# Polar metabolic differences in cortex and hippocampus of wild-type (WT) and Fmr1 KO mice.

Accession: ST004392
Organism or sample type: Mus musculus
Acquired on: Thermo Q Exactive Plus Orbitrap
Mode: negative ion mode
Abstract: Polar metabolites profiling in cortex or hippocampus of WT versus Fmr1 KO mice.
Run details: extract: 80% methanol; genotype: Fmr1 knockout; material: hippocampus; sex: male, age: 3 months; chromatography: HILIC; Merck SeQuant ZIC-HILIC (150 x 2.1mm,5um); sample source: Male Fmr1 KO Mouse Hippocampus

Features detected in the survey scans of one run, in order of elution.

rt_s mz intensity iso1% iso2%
246 477.178 9.3e4 - -
246 187.108 8.1e4 - -
246 592.282 5.1e4 - -
246 455.133 4.0e4 - -
246 933.002 3.1e4 - -
246 448.041 2.1e5 22 -
246 571.143 4.3e4 - -
247 637.161 1.6e5 35 -
247 136.990 1.3e5 - -
247 312.095 1.1e5 - -
247 222.077 9.4e4 - -
247 329.085 8.5e4 - -
247 577.151 6.5e4 - -
247 258.146 5.2e4 - -
247 723.023 4.7e4 - -
247 809.273 3.1e4 - -
247 350.072 3.8e4 - -
248 133.996 7.2e4 - -
248 238.108 6.5e4 - -
248 139.006 5.0e4 - -
248 364.107 4.5e4 - -
248 636.164 4.0e4 - -
248 193.036 3.7e4 - -
248 309.174 3.5e4 - -
248 378.123 3.2e4 - -
248 332.061 3.1e4 - -
249 535.192 7.8e4 - -
249 541.216 3.0e4 16 -
250 217.119 1.3e5 - -
250 183.067 8.5e4 - -
250 267.093 7.1e4 - -
250 133.040 5.9e4 - -
250 134.098 5.7e4 - -
250 556.172 5.0e4 22 -
250 578.266 4.7e4 - -
250 174.078 4.0e4 - -
250 242.104 3.9e4 - -
250 89.013 3.7e4 - -
250 292.086 3.7e4 - -
250 230.104 3.6e4 - -
250 492.190 3.2e4 - -
250 166.061 3.0e4 - -
251 134.051 2.3e5 - -
251 493.186 9.9e4 25 -
251 130.938 6.1e4 - -
251 186.114 3.6e4 - -
253 143.107 3.1e5 8 -
253 87.007 2.3e5 - -
253 128.941 2.1e5 - -
253 485.201 1.3e5 29 -
253 134.053 1.0e5 - -
253 304.045 8.0e4 - -
253 220.101 5.5e4 - -
253 504.222 5.1e4 - -
253 136.053 4.0e4 - -
253 885.551 3.7e4 - -
253 164.985 3.6e4 - -
254 134.041 2.0e5 - -
254 289.075 7.6e4 - -
254 131.070 4.2e4 - -
254 819.720 3.1e4 - -
256 134.041 1.6e5 - -
256 709.687 8.3e4 - -
256 156.028 5.2e4 - -
256 718.362 4.5e4 - -
256 254.698 3.1e4 - -
257 309.113 1.5e5 - -
257 134.030 9.2e4 - -
257 718.028 7.9e4 - -
257 134.059 5.4e4 - -
257 707.678 4.1e4 - -
259 91.029 2.7e5 - -
259 92.024 2.4e5 - -
259 134.035 2.1e5 - -
259 122.034 1.9e5 - -
259 162.066 1.3e5 - -
259 614.537 9.4e4 - -
259 149.046 8.5e4 - -
259 202.073 7.9e4 - -
259 96.055 7.6e4 - -
259 134.071 6.2e4 - -
259 108.055 5.1e4 - -
259 174.066 5.0e4 - -
259 158.071 4.9e4 - -
259 164.082 4.7e4 - -
259 150.030 4.4e4 - -
259 164.046 4.4e4 - -
259 160.061 4.2e4 - -
259 152.045 4.1e4 - -
259 526.018 3.8e4 28 -
259 213.143 3.7e4 - -
259 199.097 3.6e4 - -
259 97.039 3.6e4 - -
259 456.131 3.1e4 - -
259 204.088 3.1e4 - -
260 88.039 3.1e5 - -
260 103.039 1.6e5 - -
260 189.033 1.1e5 - -
260 200.002 1.1e5 - -
260 614.788 7.4e4 - -
260 717.694 6.9e4 - -
261 236.105 3.6e4 - -
261 819.386 3.4e4 - -
261 136.996 3.4e4 - -
261 248.080 3.1e4 - -
263 805.382 9.8e4 93 -
263 614.287 9.1e4 - -
263 611.043 5.5e4 45 -
263 610.792 4.8e4 88 -
263 99.007 3.1e4 - -
263 262.226 3.0e4 - -
263 604.035 3.3e5 6 -
263 604.537 1.2e5 - -
263 281.070 3.5e4 - -
263 344.146 3.0e4 - -
264 603.784 2.8e5 84 -
264 131.035 2.6e5 - -
264 133.051 1.5e5 - -
264 104.016 9.8e4 - -
264 160.051 7.7e4 - -
264 216.088 7.3e4 - -
264 134.052 6.9e4 - -
264 183.067 6.8e4 - -
264 156.056 6.8e4 - -
264 133.040 6.2e4 - -
264 212.093 5.1e4 - -
264 169.051 4.1e4 - -
264 211.073 3.9e4 - -
264 200.057 3.8e4 - -
264 191.057 3.8e4 - -
264 135.066 3.4e4 - -
264 321.081 3.3e4 - -
264 227.104 3.1e4 - -
264 155.035 3.1e4 - -
266 185.012 1.1e5 - -
266 281.099 5.5e4 - -
266 604.787 4.1e4 51 -
266 151.984 3.7e4 - -
267 83.024 2.7e5 - -
267 122.035 9.1e4 - -
267 155.045 5.3e4 - -
267 220.107 5.0e4 - -
269 236.093 3.4e4 - -
270 322.077 1.1e5 - -
270 400.055 5.0e4 18 -
270 916.974 3.9e4 - -
270 219.087 3.2e4 - -
270 218.114 3.0e4 - -
272 262.067 3.2e4 - -
273 249.055 1.2e5 - -
273 110.999 6.8e4 - -
273 218.092 3.6e4 - -
274 155.001 8.0e4 - -
274 93.016 4.9e4 - -
274 198.954 4.2e4 - -
274 188.939 3.9e4 - -
276 143.107 2.4e5 - -
276 258.921 4.3e4 - -
277 240.085 7.2e4 - -
277 167.057 6.3e4 - -
277 117.054 4.1e4 - -
277 167.001 3.6e4 - -
277 200.094 3.5e4 - -
277 79.956 3.3e4 - -
279 91.029 2.2e5 - -
279 73.028 1.4e5 - -
279 215.103 6.9e4 - -
279 112.970 5.2e4 - -
279 154.946 4.6e4 - -
279 215.067 3.8e4 - -
279 96.008 3.7e4 - -
279 113.054 3.5e4 - -
280 355.045 1.1e5 - -
280 146.081 1.1e5 - -
280 437.214 7.9e4 - -
282 142.050 5.4e4 - -
282 137.060 4.7e4 - -
282 806.050 3.4e4 - -
282 144.029 3.2e4 - -
282 146.045 3.1e4 - -
282 470.159 3.3e4 20 -
283 121.028 2.7e5 - -
283 133.059 3.4e4 - -
285 188.056 4.2e4 - -
285 79.956 4.1e4 - -
285 166.065 3.7e4 - -
285 462.173 3.3e5 20 -
286 243.135 3.4e4 - -
287 90.008 2.1e5 - -
287 147.044 1.7e5 - -
287 150.066 1.2e5 - -
287 152.046 3.2e4 - -
287 583.270 3.1e4 - -
290 82.953 3.2e5 - -
292 148.051 1.5e5 - -
292 110.024 9.4e4 - -
292 555.239 6.3e4 - -
292 201.088 6.2e4 - -
292 133.040 5.9e4 - -
292 112.016 5.5e4 - -
